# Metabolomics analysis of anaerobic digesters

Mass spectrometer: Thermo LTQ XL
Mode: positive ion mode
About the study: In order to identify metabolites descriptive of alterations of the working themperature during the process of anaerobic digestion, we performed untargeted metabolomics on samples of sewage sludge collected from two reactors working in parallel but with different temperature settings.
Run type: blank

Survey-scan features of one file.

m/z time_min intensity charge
435.249 5.44 7.4e3 -
373.350 5.44 5.9e3 -
414.321 5.45 4.0e4 -
228.196 5.45 1.1e4 -
251.185 5.47 6.5e3 -
286.120 5.50 2.5e4 -
286.130 5.50 7.8e3 -
56.049 5.50 5.1e3 -
286.105 5.51 2.0e4 -
165.113 5.51 1.7e4 -
289.113 5.51 8.8e3 -
286.101 5.51 8.5e3 -
80.947 5.51 6.6e3 -
158.153 5.51 5.2e3 -
123.940 5.53 8.8e3 -
286.127 5.53 8.2e3 -
344.167 5.53 5.6e3 -
88.075 5.54 3.1e5 -
268.103 5.54 2.0e4 -
286.099 5.54 8.6e3 -
285.973 5.54 5.0e3 -
172.133 5.56 5.5e3 -
60.045 5.57 7.3e3 -
288.117 5.59 1.5e4 -
286.044 5.59 6.1e3 -
81.045 5.59 5.6e3 -
268.103 5.60 1.9e4 -
571.219 5.60 1.3e4 -
590.425 5.60 1.1e4 -
275.277 5.60 9.0e3 -
95.060 5.60 8.8e3 -
370.331 5.60 8.3e3 -
89.034 5.60 6.4e3 -
610.179 5.60 5.4e3 -
354.285 5.60 5.1e3 -
199.180 5.62 1.4e4 -
473.932 5.62 5.2e3 -
111.066 5.63 5.5e4 -
286.107 5.63 2.6e4 -
286.122 5.63 1.7e4 -
59.059 5.63 1.1e4 -
90.525 5.63 6.6e3 -
368.028 5.65 6.0e3 -
199.188 5.65 5.3e3 -
193.143 5.67 5.9e3 -
81.987 5.68 6.5e4 -
83.060 5.70 3.3e4 -
105.042 5.70 2.2e4 -
553.209 5.70 1.4e4 -
364.091 5.70 8.8e3 -
373.350 5.70 5.7e3 -
60.044 5.71 3.7e5 -
88.075 5.71 2.9e5 1
140.001 5.71 2.7e4 -
325.072 5.71 2.4e4 -
268.103 5.71 2.0e4 -
166.974 5.71 1.2e4 -
102.033 5.71 7.0e3 -
269.100 5.71 5.0e3 -
89.034 5.74 5.7e3 -
288.109 5.76 1.0e5 -
286.130 5.76 8.7e3 -
268.099 5.77 1.2e4 -
112.050 5.77 9.5e3 -
131.081 5.77 7.6e3 -
375.250 5.77 6.5e3 -
380.337 5.77 5.9e3 -
286.089 5.77 4.9e3 -
60.044 5.79 3.1e5 -
326.065 5.79 1.8e4 -
399.999 5.79 1.6e4 -
286.107 5.82 2.1e4 -
554.208 5.82 6.4e3 -
165.109 5.83 2.1e4 -
309.098 5.83 7.2e3 -
593.201 5.83 5.8e3 -
105.042 5.85 1.8e4 -
268.097 5.85 1.7e4 -
310.091 5.85 6.0e3 -
610.177 5.85 5.3e3 -
152.959 5.87 1.8e4 -
168.932 5.87 9.7e3 -
195.122 5.87 8.4e3 -
373.351 5.87 5.9e3 -
60.044 5.88 3.3e5 -
308.095 5.88 7.0e4 -
398.002 5.88 3.4e4 -
181.028 5.88 2.2e4 -
81.520 5.88 1.2e4 -
67.029 5.88 5.9e3 -
56.049 5.88 5.6e3 -
199.038 5.88 5.3e3 -
609.175 5.90 1.6e4 -
384.025 5.90 1.0e4 -
471.934 5.90 7.2e3 -
101.071 5.91 1.9e5 -
81.044 5.91 8.9e3 -
303.308 5.91 6.2e3 -
326.067 5.93 2.0e4 -
165.109 5.94 2.3e4 -
105.042 5.94 1.2e4 -
194.854 5.94 1.1e4 -
284.222 5.94 9.0e3 -
168.960 5.94 5.6e3 -
251.185 5.94 5.2e3 -
325.072 5.96 2.5e4 -
80.993 5.96 7.9e3 -
382.028 5.97 1.7e4 -
123.940 5.97 9.9e3 -
172.152 5.97 8.2e3 -
88.075 5.99 2.1e5 -
112.895 5.99 1.1e5 -
326.068 5.99 1.8e4 -
139.914 5.99 1.6e4 -
152.959 6.00 2.3e4 -
192.141 6.00 7.3e3 -
189.052 6.00 5.8e3 -
114.892 6.02 2.4e4 -
59.060 6.02 9.8e3 -
457.957 6.02 5.7e3 -
104.992 6.03 2.6e4 -
124.087 6.03 1.4e4 -
507.328 6.03 6.4e3 -
82.052 6.03 5.1e3 -
101.070 6.05 2.7e5 -
88.075 6.05 1.7e5 -
96.921 6.05 3.6e4 -
120.966 6.05 2.3e4 -
325.073 6.05 1.8e4 -
98.918 6.07 1.2e4 -
164.106 6.07 1.1e4 -
198.922 6.07 6.4e3 -
104.992 6.08 5.3e4 -
111.066 6.08 3.5e4 -
286.108 6.08 9.4e3 -
80.947 6.10 8.3e3 -
408.367 6.10 5.3e3 -
165.109 6.11 2.9e4 -
503.376 6.14 1.3e4 -
567.328 6.14 6.0e3 -
547.402 6.16 8.3e3 -
60.044 6.19 2.8e5 -
56.049 6.20 6.6e3 -
165.109 6.22 3.1e4 -
326.378 6.22 8.4e3 -
192.141 6.22 8.3e3 -
503.335 6.24 5.0e3 -
124.086 6.25 2.0e4 -
80.948 6.25 7.6e3 -
192.141 6.25 7.0e3 -
239.148 6.25 6.2e3 -
408.368 6.25 6.2e3 -
79.029 6.25 5.3e3 -
101.071 6.27 3.2e5 -
60.044 6.30 3.2e5 1
146.093 6.30 8.9e3 -
286.108 6.30 8.2e3 -
105.042 6.30 7.7e3 -
251.185 6.30 7.3e3 -
288.119 6.30 6.6e3 -
217.104 6.30 6.0e3 -
300.201 6.30 5.7e3 -
463.304 6.30 5.7e3 -
166.974 6.30 5.2e3 -
350.326 6.30 5.1e3 -
112.895 6.31 3.8e4 -
178.125 6.31 6.3e3 -
199.188 6.31 5.8e3 -
79.989 6.34 3.1e5 -
136.940 6.34 1.1e4 -
102.074 6.34 8.0e3 -
123.091 6.36 1.2e5 -
81.044 6.36 8.4e3 -
82.052 6.37 5.6e3 -
60.044 6.39 3.0e5 -
64.015 6.39 1.8e5 -
406.202 6.42 1.3e5 1
81.987 6.42 1.4e4 -
325.072 6.42 1.1e4 -
415.324 6.42 8.4e3 -
634.451 6.42 6.7e3 -
375.250 6.42 6.4e3 -
164.106 6.44 1.7e4 -
304.299 6.44 5.3e3 -
225.134 6.45 7.0e3 -
79.989 6.50 3.0e5 1
359.371 6.50 7.8e3 -
95.060 6.50 5.3e3 -
60.044 6.51 3.3e5 -
130.158 6.51 6.9e4 -
164.106 6.51 1.4e4 -
114.893 6.51 7.9e3 -
114.893 6.51 6.1e3 -
274.237 6.53 1.8e4 -
268.098 6.53 1.2e4 -
286.122 6.53 7.1e3 -
60.045 6.54 7.9e3 -
408.208 6.54 6.4e3 -
377.326 6.54 5.2e3 -
120.966 6.56 1.1e4 -
